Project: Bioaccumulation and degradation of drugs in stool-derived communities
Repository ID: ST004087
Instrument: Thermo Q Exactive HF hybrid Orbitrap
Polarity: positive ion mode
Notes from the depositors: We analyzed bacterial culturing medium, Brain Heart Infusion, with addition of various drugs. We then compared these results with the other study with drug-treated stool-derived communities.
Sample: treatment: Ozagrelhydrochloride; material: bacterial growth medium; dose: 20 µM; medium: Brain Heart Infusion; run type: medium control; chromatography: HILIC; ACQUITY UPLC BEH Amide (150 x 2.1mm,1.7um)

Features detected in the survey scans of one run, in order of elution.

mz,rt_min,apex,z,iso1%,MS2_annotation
160.1332,2.13,2.1e7,1,8,C8H18NO2+
328.2230,2.13,1.1e7,1,17,
270.1924,2.14,7.3e7,1,12,C12H24N5O2+
111.0443,2.14,2.1e7,1,5,C6H7O2+
60.0561,2.14,1.3e7,-,-,
116.0820,2.15,1.1e7,1,4,C4H10N3O+
132.1019,2.15,7.5e6,-,-,
146.1175,2.17,7.3e6,1,8,C7H16NO2+
491.2865,2.17,3.8e7,1,30,
439.2914,2.17,1.8e7,1,25,C22H39N4O5+
231.1124,2.17,1.3e7,1,16,
79.0217,2.17,1.2e7,-,-,
316.2230,2.18,6.3e6,1,14,C15H30N3O4+
152.0566,2.19,6.1e7,1,8,C5H6N5O+
242.1862,2.19,5.3e7,1,13,C12H24N3O2+
152.0567,2.20,9.2e7,1,5,C5H6N5O+
397.2082,2.20,5.5e7,1,19,C18H29N4O6+
304.1767,2.20,3.2e7,1,16,
558.3287,2.20,2.1e7,1,31,
627.3719,2.20,7.5e6,1,32,
382.2197,2.20,5.3e6,1,14,
288.1488,2.21,1.1e7,1,12,
304.1658,2.21,4.9e6,1,14,
530.2976,2.22,4.8e7,1,30,C27H40N5O6+
265.1546,2.22,1.4e7,1,14,Valylphenylalanine; C14H20N2O3 [M+H]+
231.1703,2.22,1.1e8,1,12,C11H23N2O3+
256.1767,2.23,2.6e7,1,13,C11H22N5O2+
212.1030,2.23,2.3e7,1,10,C9H14N3O3+
301.1295,2.23,1.2e7,1,15,C15H17N4O3+
300.1553,2.23,1.0e7,1,14,C13H22N3O5+
217.0971,2.25,5.9e6,1,12,
295.1651,2.25,5.2e6,1,19,C15H23N2O4+
192.0866,2.26,4.9e7,1,7,C7H14NO5+
254.1610,2.26,9.5e8,1,12,
276.1707,2.26,1.3e7,1,15,C15H22N3O2+
255.1584,2.26,1.2e7,-,-,
63.5395,2.26,1.0e7,-,-,
195.1128,2.26,9.8e6,1,11,C10H15N2O2+
393.2231,2.26,9.8e6,1,19,C17H33N2O8+
63.5406,2.26,7.4e6,-,-,
209.1033,2.27,1.6e8,1,10,C9H13N4O2+
79.0217,2.27,9.6e6,-,-,
279.1374,2.27,7.0e6,1,11,C11H23N2O4S+
242.1863,2.27,5.1e6,-,-,C12H24N3O2+
141.1023,2.27,4.9e6,-,-,
328.2231,2.28,4.1e7,1,15,
129.1024,2.28,3.2e7,1,8,
461.2430,2.28,8.9e6,1,22,
229.0642,2.28,6.1e6,-,-,C9H13N2O3S+
260.1429,2.28,5.3e6,-,-,
205.0972,2.28,3.4e8,1,12,
385.2446,2.28,1.8e8,1,19,C18H33N4O5+
188.0706,2.28,1.4e8,1,12,
423.2005,2.28,9.7e7,1,20,
243.0531,2.28,5.0e7,1,14,
366.1790,2.28,2.9e7,1,14,
118.0653,2.28,1.1e7,-,-,
144.0809,2.28,5.0e6,-,-,
166.0862,2.29,1.6e9,1,10,C9H12NO2+
120.0809,2.29,4.3e8,1,8,C8H10N+
103.0545,2.29,3.3e7,1,9,
131.0492,2.29,8.3e6,1,12,C9H7O+
149.0598,2.29,7.6e6,-,-,
107.0494,2.29,6.5e6,-,-,
167.0834,2.29,6.1e6,-,-,
210.1285,2.29,4.9e6,-,-,
281.0089,2.30,1.2e7,1,11,
461.1564,2.30,1.0e7,1,15,
293.1607,2.30,7.6e6,1,17,C14H21N4O3+
241.9980,2.30,6.3e7,1,10,
228.1707,2.30,1.4e7,1,10,C11H22N3O2+
292.1170,2.30,1.0e7,-,-,
445.0326,2.30,5.2e6,-,-,
86.0968,2.31,9.6e7,-,-,C5H12N+
122.9247,2.31,1.3e7,-,-,
131.1180,2.31,5.0e6,-,-,
132.1019,2.31,1.6e9,1,7,
133.1053,2.31,1.1e8,1,3,
208.0137,2.32,5.8e7,1,6,
291.9749,2.32,7.5e6,-,-,
290.8472,2.32,5.1e6,-,-,
86.0968,2.33,3.2e8,1,6,
263.1390,2.33,6.5e6,1,19,
226.1550,2.34,9.6e7,-,-,C11H20N3O2+
320.1719,2.35,8.3e6,-,-,C15H22N5O3+
229.1547,2.36,1.6e8,1,12,
267.1106,2.36,1.2e7,1,12,
148.0968,2.38,1.5e7,-,-,C6H14NO3+
195.0877,2.38,1.5e7,1,7,C8H11N4O2+
69.0704,2.38,1.2e7,1,5,
227.1582,2.38,1.2e7,-,-,
212.1030,2.38,7.2e6,-,-,C9H14N3O3+
207.1419,2.38,7.0e6,-,-,
302.2074,2.38,5.4e6,-,-,
322.1762,2.38,4.9e6,-,-,
322.0548,2.38,1.8e7,-,-,C10H13KN5O5+
313.1274,2.38,6.2e6,-,-,
132.0753,2.38,4.9e6,-,-,
86.0968,2.39,2.6e8,-,-,
284.0989,2.39,1.7e7,-,-,C10H14N5O5+
